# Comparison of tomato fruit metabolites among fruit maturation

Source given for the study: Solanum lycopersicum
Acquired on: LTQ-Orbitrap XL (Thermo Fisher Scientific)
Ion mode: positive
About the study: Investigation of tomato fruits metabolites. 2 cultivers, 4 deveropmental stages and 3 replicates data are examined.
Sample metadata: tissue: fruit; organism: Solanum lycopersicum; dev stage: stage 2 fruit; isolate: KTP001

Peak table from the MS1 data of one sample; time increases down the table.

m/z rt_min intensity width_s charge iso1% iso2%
578.193 14.73 3.8e4 24 - - -
308.124 14.73 3.3e4 11 - - -
245.092 14.76 7.4e4 15 - - -
556.239 14.82 9.5e4 11 1 29 -
327.081 14.82 5.5e4 22 - - -
577.977 14.82 3.8e4 34 - - -
578.105 14.82 3.4e4 22 - - -
578.042 14.82 3.2e4 11 - - -
503.191 14.85 1.2e5 9 1 26 -
341.138 14.85 3.6e4 9 - - -
163.133 14.88 1.5e5 75 - - -
327.075 14.88 4.9e4 7 - - -
700.281 14.88 4.5e4 9 - - -
578.091 14.88 3.8e4 13 - - -
369.118 14.88 3.2e4 11 - - -
378.176 14.92 2.5e5 11 - - -
181.086 14.92 1.3e5 13 - - -
163.075 14.92 1.1e5 13 - - -
303.090 14.92 9.0e4 13 - - -
343.139 14.92 7.0e4 13 - - -
165.091 14.92 4.6e4 15 - - -
235.177 14.92 4.5e4 21 - - -
135.080 14.92 3.5e4 17 - - -
207.138 14.95 1.3e5 13 1 16 -
437.180 14.95 1.1e5 9 1 23 -
465.281 14.95 9.6e4 15 1 23 -
249.060 14.95 8.3e4 11 - - -
214.180 14.95 7.4e4 11 - - -
419.170 14.95 6.6e4 11 - - -
123.117 14.95 5.3e4 11 - - -
527.121 14.95 4.0e4 13 - - -
256.078 14.95 3.6e4 13 - - -
296.197 14.95 3.6e4 13 - - -
145.101 14.95 3.6e4 13 - - -
199.277 14.98 7.1e4 21 - - -
495.184 14.98 5.6e4 11 - - -
518.260 14.98 4.3e4 13 - - -
578.295 15.01 3.8e4 23 - - -
578.135 15.04 3.8e4 15 - - -
578.248 15.04 3.3e4 32 - - -
578.359 15.10 3.8e4 12 - - -
399.140 15.10 3.3e4 11 - - -
484.200 15.14 5.5e4 10 - - -
327.094 15.14 4.7e4 15 - - -
578.223 15.17 5.2e4 17 - - -
578.186 15.17 3.6e4 24 - - -
443.185 15.17 3.6e4 8 - - -
235.186 15.17 3.2e4 33 - - -
700.281 15.20 6.5e4 11 1 27 -
212.165 15.20 6.5e4 13 - - -
327.100 15.20 5.4e4 23 - - -
313.122 15.20 3.9e4 10 - - -
237.187 15.20 3.7e4 223 - - -
251.185 15.20 3.6e4 41 - - -
578.382 15.20 3.5e4 19 - - -
578.484 15.23 3.6e4 17 - - -
327.108 15.27 4.3e4 13 - - -
630.277 15.30 5.9e4 11 1 36 -
327.083 15.30 4.9e4 7 - - -
320.186 15.30 4.0e4 11 - - -
250.191 15.32 3.8e4 12 - - -
414.233 15.35 3.9e4 13 - - -
448.747 15.35 3.4e4 11 - - -
199.281 15.38 6.1e4 22 - - -
223.133 15.38 4.4e4 16 - - -
364.197 15.38 4.4e4 14 - - -
378.176 15.41 1.1e5 12 1 17 -
241.143 15.41 6.4e4 16 - - -
286.111 15.41 6.0e4 11 - - -
327.094 15.41 5.7e4 22 - - -
167.107 15.41 5.4e4 16 - - -
119.107 15.41 3.5e4 166 - - -
195.138 15.41 3.4e4 18 - - -
327.088 15.44 5.8e4 16 - - -
199.097 15.44 5.6e4 16 - - -
303.050 15.44 4.8e4 9 - - -
273.133 15.44 3.7e4 9 - - -
577.950 15.44 3.4e4 11 - - -
329.159 15.44 3.3e4 14 - - -
627.156 15.47 8.8e4 9 1 20 -
282.079 15.47 6.4e4 9 - - -
185.117 15.47 4.6e4 16 - - -
361.149 15.47 4.3e4 11 - - -
577.934 15.47 3.3e4 9 - - -
354.176 15.50 5.0e4 15 - - -
199.274 15.54 3.6e4 13 - - -
433.170 15.54 3.5e4 9 - - -
578.400 15.57 3.8e4 7 - - -
311.112 15.60 1.4e5 13 1 15 -
149.060 15.60 1.3e5 13 - - -
155.107 15.60 8.2e4 97 - - -
328.139 15.60 7.3e4 9 - - -
351.715 15.63 9.8e4 9 2 32 -
245.138 15.63 8.7e4 13 - - -
424.218 15.63 5.2e4 9 - - -
380.191 15.66 1.3e5 11 1 16 -
201.112 15.66 9.7e4 17 - - -
730.292 15.66 4.7e4 13 - - -
314.139 15.66 4.2e4 11 - - -
520.333 15.69 4.0e4 11 - - -
533.259 15.75 3.2e4 17 - - -
312.123 15.85 7.6e4 9 - - -
199.280 15.85 7.5e4 38 - - -
492.186 15.85 4.8e4 11 - - -
578.049 15.85 3.6e4 28 - - -
578.072 15.85 3.5e4 15 - - -
578.148 15.85 3.3e4 32 - - -
327.063 15.91 6.2e4 11 - - -
578.239 15.94 3.3e4 13 - - -
818.412 15.97 3.2e4 30 - - -
235.184 16.01 6.2e4 46 - - -
638.266 16.01 3.9e4 13 - - -
578.292 16.04 4.0e4 9 - - -
289.164 16.07 3.9e4 22 - - -
578.213 16.07 3.9e4 7 - - -
250.191 16.09 9.3e4 14 - - -
468.205 16.09 3.8e4 10 - - -
578.277 16.09 3.6e4 35 - - -
190.055 16.09 3.5e4 33 - - -
578.114 16.12 3.9e4 12 - - -
265.143 16.15 2.1e5 12 1 16 -
444.223 16.15 5.1e4 10 - - -
400.244 16.15 5.0e4 12 - - -
190.051 16.15 3.3e4 48 - - -
689.335 16.18 2.0e5 10 1 26 -
235.177 16.21 5.6e4 22 - - -
506.223 16.21 4.3e4 12 - - -
578.162 16.21 4.2e4 14 - - -
303.090 16.30 1.8e5 13 1 16 -
578.334 16.30 4.0e4 17 - - -
435.129 16.30 3.6e4 9 - - -
578.261 16.30 3.6e4 11 - - -
578.245 16.30 3.2e4 13 - - -
597.181 16.33 5.6e4 11 1 38 -
578.212 16.33 3.4e4 13 - - -
509.177 16.33 3.3e4 13 - - -
148.638 16.36 3.6e4 11 - - -
578.232 16.39 4.0e4 15 - - -
140.125 16.39 3.7e4 8 - - -
578.109 16.46 3.3e4 27 - - -
199.282 16.49 7.1e4 23 - - -
327.087 16.49 6.9e4 13 - - -
578.143 16.49 4.4e4 14 - - -
282.112 16.52 4.4e4 13 - - -
533.259 16.55 7.2e4 20 - - -
371.206 16.55 3.9e4 22 - - -
327.098 16.58 5.3e4 17 - - -
348.186 16.60 1.9e5 10 2 39 -
302.233 16.60 3.2e4 12 - - -
303.050 16.63 8.7e4 10 - - -
327.093 16.63 5.2e4 18 - - -
578.273 16.63 3.6e4 7 - - -
465.103 16.63 3.2e4 8 - - -
611.161 16.66 2.0e5 10 1 29 -
578.135 16.66 4.6e4 10 - - -
348.274 16.72 1.4e5 9 1 22 -
304.248 16.75 1.2e5 20 1 23 -
235.177 16.75 4.7e4 30 - - -
316.118 16.78 1.1e5 13 - - -
577.948 16.78 3.5e4 17 - - -
323.076 16.84 3.2e4 9 - - -
577.861 16.87 3.3e4 13 - - -
272.186 16.90 6.1e4 22 - - -
434.238 16.90 5.3e4 20 1 28 -
470.221 16.90 3.5e4 13 - - -
503.191 16.93 2.3e5 11 1 32 -
323.128 16.93 7.2e4 13 - - -
235.184 16.93 6.9e4 25 - - -
311.128 16.93 5.7e4 11 - - -
306.191 16.93 5.5e4 104 - - -
327.089 16.96 6.0e4 24 - - -
341.138 16.96 5.6e4 13 1 27 -
287.055 16.96 4.4e4 8 - - -
446.181 17.00 1.1e5 11 - - -
284.128 17.00 1.1e5 11 1 13 -
315.134 17.03 9.0e4 13 1 19 -
199.284 17.09 6.5e4 17 - - -
436.218 17.09 4.3e4 11 - - -
462.176 17.12 1.1e5 10 1 23 -
179.070 17.12 3.4e4 21 - - -
578.002 17.15 3.9e4 13 - - -
628.298 17.15 3.2e4 10 - - -
388.160 17.19 1.2e5 11 1 20 -
183.078 17.19 3.3e4 15 - - -
503.249 17.22 3.5e4 10 - - -
199.286 17.25 6.3e4 30 - - -
772.448 17.31 4.0e4 9 - - -
327.096 17.34 3.4e4 9 - - -
473.202 17.37 3.5e4 9 - - -
282.079 17.41 5.5e4 11 - - -
578.298 17.41 3.2e4 13 - - -
327.082 17.44 5.6e4 17 - - -
252.217 17.47 6.7e4 23 - - -
151.097 17.47 4.0e4 45 - - -
286.111 17.47 3.3e4 11 - - -
207.159 17.50 2.1e5 23 1 12 -
476.191 17.50 1.0e5 13 1 24 -
568.239 17.50 8.9e4 13 1 38 -
224.186 17.50 3.6e4 19 - - -
348.274 17.56 7.9e4 17 1 27 -
